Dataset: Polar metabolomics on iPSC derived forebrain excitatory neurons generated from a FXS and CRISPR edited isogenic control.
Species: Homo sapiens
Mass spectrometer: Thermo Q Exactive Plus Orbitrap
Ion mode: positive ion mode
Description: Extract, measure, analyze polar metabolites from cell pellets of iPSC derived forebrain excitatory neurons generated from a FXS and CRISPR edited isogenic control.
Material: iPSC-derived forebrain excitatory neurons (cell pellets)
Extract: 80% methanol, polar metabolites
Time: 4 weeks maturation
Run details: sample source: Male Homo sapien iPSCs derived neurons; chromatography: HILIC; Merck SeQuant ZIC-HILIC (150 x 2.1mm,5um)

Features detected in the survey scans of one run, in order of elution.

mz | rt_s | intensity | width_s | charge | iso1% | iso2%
240.925 | 710 | 4.8e4 | 63 | - | - | -
277.967 | 710 | 3.2e4 | 92 | - | - | -
360.871 | 710 | 2.3e4 | 67 | - | - | -
228.196 | 710 | 2.0e4 | 36 | - | - | -
228.123 | 710 | 2.0e4 | 7 | - | - | -
369.249 | 712 | 6.8e4 | 19 | - | - | -
123.092 | 712 | 2.5e4 | 58 | - | - | -
118.099 | 712 | 2.5e4 | 16 | - | - | -
285.200 | 712 | 2.4e4 | 13 | - | - | -
114.092 | 713 | 4.0e5 | 16 | - | - | -
480.830 | 713 | 3.8e4 | 77 | - | - | -
299.949 | 713 | 3.2e4 | 45 | - | - | -
192.102 | 713 | 2.4e4 | 39 | - | - | -
140.021 | 713 | 2.3e4 | 49 | - | - | -
322.965 | 713 | 2.2e4 | 12 | - | - | -
300.891 | 714 | 8.6e4 | 84 | - | - | -
118.082 | 714 | 8.1e4 | 42 | - | - | -
212.085 | 714 | 5.6e4 | 38 | - | - | -
139.988 | 714 | 3.4e4 | 96 | - | - | -
496.807 | 714 | 3.3e4 | 71 | - | - | -
137.107 | 714 | 2.4e4 | 33 | - | - | -
152.057 | 714 | 2.2e4 | 23 | - | - | -
235.080 | 714 | 2.1e4 | 25 | - | - | -
180.904 | 714 | 2.1e4 | 17 | - | - | -
165.068 | 716 | 2.6e4 | 52 | - | - | -
160.133 | 716 | 2.4e4 | 22 | - | - | -
118.069 | 716 | 2.2e4 | 39 | - | - | -
439.883 | 716 | 2.2e4 | 7 | - | - | -
156.042 | 717 | 6.0e4 | 48 | - | - | -
211.200 | 717 | 3.5e4 | 245 | - | - | -
131.082 | 717 | 2.5e4 | 20 | - | - | -
293.945 | 719 | 3.1e4 | 84 | - | - | -
161.128 | 719 | 3.1e4 | 20 | - | - | -
108.081 | 719 | 2.3e4 | 16 | - | - | -
118.083 | 720 | 7.1e4 | 39 | - | - | -
283.165 | 720 | 2.3e4 | 55 | - | - | -
114.092 | 723 | 4.4e5 | 10 | - | - | -
167.154 | 723 | 1.2e5 | 228 | - | - | -
118.083 | 723 | 5.6e4 | 6 | - | - | -
598.068 | 723 | 3.1e4 | 12 | - | - | -
157.074 | 723 | 2.9e4 | 67 | - | - | -
118.074 | 723 | 2.7e4 | 15 | - | - | -
128.144 | 723 | 2.2e4 | 29 | - | - | -
144.927 | 723 | 2.1e4 | 17 | - | - | -
155.107 | 723 | 2.1e4 | 7 | - | - | -
340.884 | 723 | 2.1e4 | 13 | - | - | -
131.086 | 725 | 4.7e5 | 219 | - | - | -
603.024 | 725 | 5.6e4 | 10 | - | - | -
135.077 | 725 | 2.5e4 | 9 | - | - | -
137.059 | 725 | 2.0e4 | 16 | - | - | -
132.102 | 726 | 4.1e5 | 19 | - | - | -
405.009 | 726 | 7.5e4 | 10 | - | - | -
308.091 | 726 | 3.1e4 | 15 | - | - | -
242.175 | 726 | 2.2e4 | 7 | - | - | -
200.201 | 728 | 2.2e4 | 9 | - | - | -
401.897 | 728 | 2.1e4 | 25 | - | - | -
322.873 | 729 | 4.7e4 | 84 | - | - | -
158.137 | 729 | 2.3e4 | 23 | - | - | -
106.053 | 730 | 3.2e4 | 30 | - | - | -
340.267 | 730 | 3.0e4 | 45 | - | - | -
275.175 | 730 | 2.0e4 | 10 | - | - | -
354.035 | 732 | 5.1e4 | 39 | - | - | -
221.017 | 732 | 3.1e4 | 83 | - | - | -
256.890 | 732 | 3.0e4 | 62 | - | - | -
198.079 | 732 | 2.8e4 | 41 | - | - | -
71.069 | 732 | 2.3e4 | 23 | - | - | -
234.149 | 732 | 2.2e4 | 35 | - | - | -
129.139 | 732 | 2.1e4 | 26 | - | - | -
146.980 | 733 | 2.7e5 | 20 | - | - | -
284.889 | 733 | 3.6e4 | 68 | - | - | -
238.144 | 733 | 2.4e4 | 17 | - | - | -
276.974 | 733 | 2.0e4 | 15 | - | - | -
201.972 | 735 | 7.9e4 | 73 | - | - | -
171.138 | 735 | 3.2e4 | 125 | - | - | -
103.087 | 735 | 3.1e4 | 64 | - | - | -
118.074 | 735 | 2.0e4 | 12 | - | - | -
114.092 | 736 | 4.5e5 | 15 | - | - | -
118.082 | 736 | 6.9e4 | 13 | - | - | -
135.080 | 736 | 3.7e4 | 177 | - | - | -
147.065 | 736 | 2.7e4 | 51 | - | - | -
523.998 | 736 | 2.2e4 | 13 | - | - | -
150.128 | 736 | 2.0e4 | 29 | - | - | -
137.071 | 738 | 4.0e5 | 6 | - | - | -
238.180 | 738 | 3.3e4 | 42 | - | - | -
96.064 | 738 | 3.1e4 | 294 | - | - | -
81.070 | 738 | 2.5e4 | 36 | - | - | -
212.164 | 738 | 2.3e4 | 29 | - | - | -
70.066 | 739 | 2.5e5 | 32 | - | - | -
297.916 | 739 | 9.1e4 | 84 | - | - | -
124.041 | 739 | 8.1e4 | 52 | - | - | -
299.949 | 739 | 3.3e4 | 32 | - | - | -
83.050 | 739 | 2.2e4 | 19 | - | - | -
164.008 | 739 | 2.0e4 | 16 | - | - | -
239.932 | 741 | 4.1e4 | 61 | - | - | -
131.082 | 741 | 2.9e4 | 13 | - | - | -
261.121 | 741 | 2.5e4 | 46 | - | - | -
162.076 | 741 | 2.0e4 | 10 | - | - | -
133.086 | 741 | 2.0e4 | 17 | - | - | -
100.112 | 742 | 4.2e5 | 13 | - | - | -
319.898 | 742 | 4.2e4 | 74 | - | - | -
